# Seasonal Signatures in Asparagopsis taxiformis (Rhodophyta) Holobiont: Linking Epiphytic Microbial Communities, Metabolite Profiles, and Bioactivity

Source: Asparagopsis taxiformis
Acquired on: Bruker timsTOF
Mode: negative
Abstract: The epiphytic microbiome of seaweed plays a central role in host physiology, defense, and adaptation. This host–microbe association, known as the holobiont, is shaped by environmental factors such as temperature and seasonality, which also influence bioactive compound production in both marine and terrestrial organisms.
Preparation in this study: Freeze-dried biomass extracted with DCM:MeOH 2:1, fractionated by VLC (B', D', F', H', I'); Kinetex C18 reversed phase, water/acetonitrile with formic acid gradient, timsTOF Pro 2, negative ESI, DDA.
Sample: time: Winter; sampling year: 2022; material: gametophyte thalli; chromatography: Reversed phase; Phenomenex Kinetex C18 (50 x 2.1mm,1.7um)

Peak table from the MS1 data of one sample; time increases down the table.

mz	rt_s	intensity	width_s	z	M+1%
546.638	340	3.4e3	6	-	-
544.641	340	3.2e3	8	-	-
688.649	340	2.3e3	5	-	-
694.501	340	2.2e3	11	-	-
694.642	340	2.0e3	6	-	-
548.637	340	1.7e3	6	-	-
696.501	341	5.9e3	8	-	-
398.670	341	5.8e3	8	-	-
700.497	341	5.7e3	9	-	-
402.666	341	5.3e3	9	-	-
492.631	341	4.6e3	10	-	-
500.602	341	2.7e3	6	-	-
702.494	341	2.4e3	9	-	-
396.672	341	2.2e3	5	-	-
486.624	341	2.2e3	5	-	-
312.823	341	2.1e3	154	-	-
328.880	341	1.2e3	11	-	-
442.642	342	5.7e3	9	-	-
610.721	342	5.3e3	9	-	-
608.723	342	4.5e3	7	-	-
612.720	342	4.2e3	7	-	-
582.726	342	3.3e3	8	-	-
536.683	342	2.5e3	14	-	-
584.723	342	2.0e3	6	-	-
488.625	342	2.0e3	6	-	-
580.728	342	2.0e3	11	-	-
668.490	344	5.5e3	9	-	-
546.672	344	5.3e3	16	-	-
548.670	344	4.9e3	14	-	-
285.088	344	4.4e3	8	-	-
544.675	344	3.8e3	22	-	-
195.139	344	3.7e3	6	-	-
492.693	344	3.5e3	6	-	-
239.129	344	3.0e3	6	-	-
550.668	344	2.5e3	14	-	-
490.626	344	2.4e3	9	-	-
424.708	344	2.4e3	6	-	-
469.689	344	2.2e3	8	-	-
422.711	344	1.7e3	6	-	-
312.915	344	1.4e3	19	-	-
670.492	344	1.1e3	6	-	-
680.627	346	5.6e3	9	-	-
522.636	346	5.0e3	8	-	-
718.524	346	3.3e3	9	-	-
720.521	346	2.9e3	10	-	-
382.743	346	2.9e3	9	-	-
378.747	346	2.8e3	10	-	-
414.683	346	2.7e3	20	-	-
334.758	346	2.2e3	8	-	-
556.657	346	2.0e3	8	-	-
412.685	346	1.9e3	10	-	-
672.635	346	1.6e3	8	-	-
528.679	347	5.8e3	14	-	-
526.632	347	5.7e3	8	-	-
640.582	347	5.0e3	7	-	-
428.744	347	4.1e3	6	-	-
430.742	347	4.0e3	6	-	-
530.676	347	3.3e3	9	-	-
642.588	347	2.8e3	10	-	-
600.590	347	2.7e3	9	-	-
558.656	347	2.5e3	6	-	-
538.767	347	2.3e3	6	-	-
722.518	347	2.1e3	9	-	-
644.591	347	2.0e3	20	-	-
528.630	347	1.6e3	6	-	-
652.944	347	1.4e3	9	-	-
392.745	349	4.6e3	9	-	-
386.751	349	4.3e3	7	-	-
626.650	349	4.2e3	44	-	-
624.601	349	3.8e3	7	-	-
446.828	349	3.8e3	7	-	-
634.589	349	2.2e3	11	-	-
550.699	349	2.1e3	6	-	-
616.593	350	4.4e3	8	-	-
448.825	350	4.3e3	6	-	-
614.594	350	3.0e3	8	-	-
612.597	350	1.9e3	5	-	-
436.735	350	1.6e3	6	-	-
682.505	350	1.5e3	7	-	-
444.658	351	5.5e3	9	-	-
450.652	351	5.3e3	9	-	-
588.567	351	4.7e3	8	-	-
548.587	351	4.5e3	6	-	-
586.569	351	4.4e3	8	-	-
598.587	351	4.1e3	14	-	-
594.579	351	3.6e3	11	-	-
600.584	351	3.1e3	22	-	-
592.581	351	2.9e3	16	-	-
225.113	351	2.9e3	8	-	-
584.573	351	1.9e3	9	-	-
628.645	351	1.6e3	15	-	-
183.103	351	1.4e3	13	-	-
550.565	353	3.6e3	7	-	-
596.587	353	2.7e3	18	-	-
568.576	353	2.7e3	5	-	-
654.509	354	3.5e3	7	-	-
652.511	354	2.9e3	6	-	-
340.849	354	2.5e3	6	-	-
656.506	354	2.5e3	8	-	-
244.828	354	2.3e3	17	-	-
